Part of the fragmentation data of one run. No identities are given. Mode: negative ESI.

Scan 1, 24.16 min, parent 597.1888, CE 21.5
69.935 4;
100.932 16;
112.984 12;
115.919 36;
158.974 100;
369.887 5;
496.667 4;
575.650 4

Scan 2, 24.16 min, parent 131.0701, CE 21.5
85.065 27;
87.044 100;
99.924 24;
113.023 20;
113.925 64;
131.070 52

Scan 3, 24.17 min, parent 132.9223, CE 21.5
100.932 7;
115.919 100;
116.920 5;
132.922 18

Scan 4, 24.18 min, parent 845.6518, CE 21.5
67.912 70;
234.938 84;
291.018 85;
293.959 100;
303.723 83;
379.999 85;
758.879 97

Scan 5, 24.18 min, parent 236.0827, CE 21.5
91.930 23;
103.919 15;
107.925 8;
145.930 9;
169.845 7;
171.898 6;
174.009 26;
176.024 78;
178.040 100;
190.927 13;
236.083 21

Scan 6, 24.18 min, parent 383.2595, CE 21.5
225.268 2;
383.259 100

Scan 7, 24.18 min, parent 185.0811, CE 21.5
97.065 9;
125.096 27;
139.888 6;
140.899 13;
141.091 100;
144.142 8;
156.894 24;
185.081 75

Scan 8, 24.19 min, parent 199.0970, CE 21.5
110.942 33;
111.080 17;
127.112 14;
154.894 19;
155.070 21;
155.107 82;
156.894 58;
199.097 100

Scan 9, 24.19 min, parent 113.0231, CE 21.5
68.994 100

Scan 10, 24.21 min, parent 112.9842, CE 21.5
68.994 100;
112.984 9

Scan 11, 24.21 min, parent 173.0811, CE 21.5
111.080 57;
129.055 3;
129.091 6;
173.081 100

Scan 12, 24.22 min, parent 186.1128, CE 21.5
125.096 66;
142.095 3;
169.085 3;
186.113 100

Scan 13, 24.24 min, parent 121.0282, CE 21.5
71.164 15;
71.168 6;
79.488 4;
90.274 3;
94.028 7;
112.110 3;
121.028 100

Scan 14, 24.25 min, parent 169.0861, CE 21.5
71.049 7;
97.065 7;
125.059 8;
125.096 100;
169.086 40

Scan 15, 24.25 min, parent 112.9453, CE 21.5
68.994 100

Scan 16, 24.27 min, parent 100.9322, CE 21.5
70.878 15;
100.932 100

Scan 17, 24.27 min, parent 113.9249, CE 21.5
68.994 100;
69.998 82;
70.028 4;
113.925 37

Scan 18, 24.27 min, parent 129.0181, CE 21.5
85.028 100;
101.023 41;
129.018 69

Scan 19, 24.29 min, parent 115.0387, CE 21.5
53.004 7;
57.039 7;
68.994 67;
69.058 7;
84.117 7;
97.930 13;
99.924 100;
115.039 13

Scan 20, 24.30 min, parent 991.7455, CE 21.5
70.898 4;
93.049 1;
99.008 1;
241.217 5;
255.233 9;
267.778 1;
273.257 1;
279.232 2;
430.016 1;
435.744 1;
545.623 1;
568.564 1;
651.456 1;
729.518 2;
735.507 7;
749.521 4;
991.746 100

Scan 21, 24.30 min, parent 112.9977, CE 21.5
68.994 100

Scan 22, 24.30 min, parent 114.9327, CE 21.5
59.056 5;
68.994 62;
71.012 5;
71.049 9;
97.930 11;
99.924 49;
114.933 100

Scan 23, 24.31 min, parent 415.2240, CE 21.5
57.408 25;
62.175 32;
70.576 100;
70.580 96;
70.745 29;
74.528 31;
80.527 26;
125.683 31;
130.240 31

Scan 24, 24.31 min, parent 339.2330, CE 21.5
163.111 4;
339.233 100

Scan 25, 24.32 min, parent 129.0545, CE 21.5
69.896 48;
69.901 100;
85.028 73;
99.925 18;
101.023 24;
129.054 37

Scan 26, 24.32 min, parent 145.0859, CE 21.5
83.049 18;
99.080 8;
99.924 6;
100.932 41;
101.059 15;
115.919 100;
116.919 11;
116.927 4;
145.086 8

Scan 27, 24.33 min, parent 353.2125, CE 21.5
52.987 3;
60.999 2;
69.957 31;
209.157 4;
310.172 3;
353.212 100

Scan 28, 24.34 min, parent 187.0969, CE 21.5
70.880 4;
125.096 49;
126.099 3;
142.897 3;
143.898 6;
158.892 5;
159.893 8;
169.086 2;
187.097 100

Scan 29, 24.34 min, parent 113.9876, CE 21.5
68.994 100;
69.998 95;
97.930 11;
113.988 17

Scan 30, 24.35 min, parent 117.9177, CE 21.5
99.924 100;
100.924 17;
101.923 4;
117.918 30

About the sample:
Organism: Solanum lycopersicum
Mass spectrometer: Thermo Q Exactive Plus Orbitrap
Preparation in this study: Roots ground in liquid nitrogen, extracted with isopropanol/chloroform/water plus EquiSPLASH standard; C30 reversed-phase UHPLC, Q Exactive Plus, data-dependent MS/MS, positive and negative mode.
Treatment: control (no waterlogging)
Method: C30 reversed phase, negative mode
Extract: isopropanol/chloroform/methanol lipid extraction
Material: roots
Strain: Moneymaker
Dataset: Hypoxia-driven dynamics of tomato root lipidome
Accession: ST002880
